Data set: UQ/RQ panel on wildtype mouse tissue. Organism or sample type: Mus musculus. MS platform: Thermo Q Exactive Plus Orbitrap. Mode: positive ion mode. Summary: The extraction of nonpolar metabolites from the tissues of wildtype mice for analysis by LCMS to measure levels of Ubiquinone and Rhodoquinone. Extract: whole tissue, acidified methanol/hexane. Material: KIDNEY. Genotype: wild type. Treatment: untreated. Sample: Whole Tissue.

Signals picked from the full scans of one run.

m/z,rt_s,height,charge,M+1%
881.637,492,2.5e4,-,-
889.665,492,2.3e4,-,-
944.711,492,1.8e4,-,-
970.748,492,1.7e4,-,-
879.627,492,1.8e4,-,-
863.624,492,1.8e4,-,-
905.663,492,1.8e4,-,-
790.588,492,1.6e4,-,-
645.511,492,1.6e4,-,-
730.573,492,1.9e4,-,-
995.765,492,1.9e4,-,-
969.744,493,2.9e4,-,-
631.555,493,2.7e4,-,-
629.502,493,1.6e4,-,-
605.541,493,3.1e4,-,-
908.683,493,2.3e4,-,-
686.434,493,2.1e4,-,-
710.513,493,2.1e4,-,-
704.519,493,1.9e4,1,66
944.718,493,1.8e4,-,-
673.534,493,1.6e4,-,-
967.742,493,4.0e4,-,-
994.767,493,2.6e4,-,-
649.445,493,2.0e4,-,-
866.685,493,1.8e4,-,-
704.515,493,1.8e4,1,71
615.573,493,5.5e4,-,-
632.649,493,1.7e4,-,-
928.770,493,3.6e4,-,-
938.726,493,2.1e4,-,-
879.606,493,2.0e4,-,-
685.424,493,4.2e4,-,-
701.412,493,2.3e4,-,-
934.714,493,1.7e4,-,-
912.697,494,2.9e4,-,-
881.634,494,2.3e4,-,-
796.526,494,1.9e4,-,-
811.562,494,1.8e4,-,-
887.688,494,1.7e4,-,-
615.585,494,5.5e4,-,-
900.766,494,2.7e4,-,-
701.400,494,2.4e4,-,-
886.708,494,1.8e4,-,-
792.592,494,1.6e4,-,-
732.557,494,2.4e4,-,-
883.774,494,4.0e4,1,62
937.706,494,3.7e4,-,-
690.524,494,1.8e4,-,-
942.713,494,1.8e4,-,-
792.581,494,1.7e4,-,-
601.466,495,1.7e4,-,-
677.481,495,1.5e4,-,-
669.417,495,1.7e4,-,-
879.630,495,1.9e4,-,-
658.512,495,2.8e4,-,-
727.460,495,1.8e4,1,31
801.594,495,1.6e4,-,-
632.651,495,1.6e4,-,-
786.601,495,1.6e4,-,-
886.706,495,1.6e4,-,-
787.603,495,1.5e4,-,-
615.482,496,1.6e4,-,-
939.726,496,2.8e4,-,-
881.636,496,2.5e4,-,-
931.684,496,1.9e4,1,67
793.591,496,1.8e4,-,-
841.679,496,1.8e4,-,-
941.710,496,3.2e4,-,-
945.729,496,1.9e4,-,-
751.535,496,1.7e4,-,-
885.668,496,2.6e4,-,-
843.705,496,1.7e4,-,-
970.740,496,1.6e4,1,79
630.621,496,2.3e4,-,-
689.527,496,1.8e4,-,-
669.422,497,1.9e4,-,-
767.524,497,1.6e4,-,-
874.793,497,1.6e4,-,-
877.725,497,1.6e4,-,-
629.503,497,1.7e4,-,-
906.857,497,3.8e4,-,-
749.542,497,1.5e4,-,-
730.564,497,2.2e4,-,-
677.483,497,1.8e4,-,-
914.730,497,2.0e4,-,-
632.638,497,1.7e4,-,-
835.581,497,1.6e4,-,-
912.702,497,2.8e4,-,-
857.660,498,1.8e4,-,-
792.590,498,1.7e4,-,-
934.712,498,1.7e4,-,-
968.749,498,2.7e4,-,-
615.585,498,5.7e4,-,-
941.717,498,3.1e4,-,-
701.411,498,2.7e4,-,-
872.747,498,2.0e4,-,-
669.628,498,1.9e4,-,-
796.545,498,1.8e4,-,-
632.648,498,1.6e4,-,-
774.577,498,1.5e4,-,-
935.706,498,2.4e4,-,-
617.471,498,1.7e4,1,25
889.671,498,1.5e4,-,-
761.581,498,1.5e4,-,-
753.509,499,1.8e4,-,-
744.580,499,1.7e4,-,-
885.781,499,2.0e4,-,-
796.526,499,1.6e4,-,-
638.603,499,3.2e4,-,-
601.465,499,1.7e4,-,-
863.621,499,1.6e4,-,-
878.829,500,5.2e4,-,-
673.526,500,1.6e4,-,-
943.717,500,4.0e4,-,-
738.526,500,1.6e4,-,-
905.857,500,3.2e4,-,-
915.697,500,3.0e4,-,-
936.692,500,2.1e4,-,-
753.523,500,1.6e4,-,-
811.557,500,1.6e4,-,-
774.582,500,1.7e4,-,-
945.717,500,1.7e4,-,-
885.650,500,1.6e4,-,-
744.577,501,1.6e4,-,-
879.633,501,2.0e4,-,-
690.526,501,1.8e4,-,-
682.485,501,1.8e4,-,-
793.595,501,1.6e4,-,-
689.527,502,1.7e4,-,-
695.490,502,1.8e4,-,-
843.693,502,1.7e4,-,-
811.563,502,1.6e4,-,-
939.731,502,2.4e4,-,-
914.735,502,1.7e4,-,-
648.472,502,1.6e4,-,-
886.694,502,1.8e4,-,-
879.811,502,2.5e4,-,-
753.513,502,1.6e4,1,50
700.551,502,1.6e4,-,-
649.441,503,1.8e4,1,42
928.748,503,1.6e4,-,-
694.491,503,1.9e4,-,-
879.610,503,1.8e4,-,-
901.758,503,3.4e4,-,-
689.529,503,1.6e4,-,-
872.743,503,1.6e4,1,55
686.545,503,2.1e4,-,-
760.584,503,2.1e4,-,-
839.625,503,1.8e4,-,-
645.509,504,1.8e4,-,-
909.685,504,4.4e4,1,59
621.441,504,3.1e4,-,-
659.515,504,1.6e4,-,-
638.604,504,3.3e4,-,-
908.679,504,2.8e4,-,-
885.666,504,2.6e4,-,-
942.721,504,2.2e4,-,-
879.636,504,1.6e4,-,-
640.593,504,2.8e4,-,-
903.755,504,1.7e4,-,-
872.762,504,1.5e4,-,-
748.552,504,1.9e4,-,-
941.717,504,4.2e4,-,-
944.718,504,2.4e4,-,-
788.617,504,2.2e4,-,-
729.409,504,2.2e4,-,-
787.597,504,1.9e4,-,-
879.607,504,1.9e4,-,-
866.675,504,1.9e4,-,-
647.467,504,1.8e4,-,-
916.683,504,1.8e4,-,-
905.630,504,1.7e4,-,-
792.593,504,1.7e4,-,-
813.619,504,1.7e4,-,-
811.578,505,1.6e4,-,-
693.478,505,1.5e4,-,-
701.407,505,3.1e4,-,-
934.698,505,2.0e4,-,-
726.455,505,1.9e4,-,-
638.613,505,3.1e4,-,-
774.580,505,1.6e4,-,-
887.701,505,1.5e4,-,-
660.494,505,2.4e4,-,-
738.515,505,1.6e4,-,-
874.785,505,1.5e4,-,-
811.565,506,1.8e4,-,-
879.631,506,1.8e4,1,64
872.743,507,2.0e4,-,-
638.603,507,2.9e4,-,-
793.594,507,1.7e4,-,-
788.613,507,2.1e4,-,-
810.562,507,1.9e4,-,-
901.753,507,2.1e4,-,-
645.509,507,1.8e4,-,-
681.486,507,5.6e4,-,-
872.761,507,2.2e4,1,42
677.482,507,2.0e4,-,-
605.420,507,1.8e4,-,-
843.696,507,1.7e4,-,-
792.587,507,1.7e4,-,-
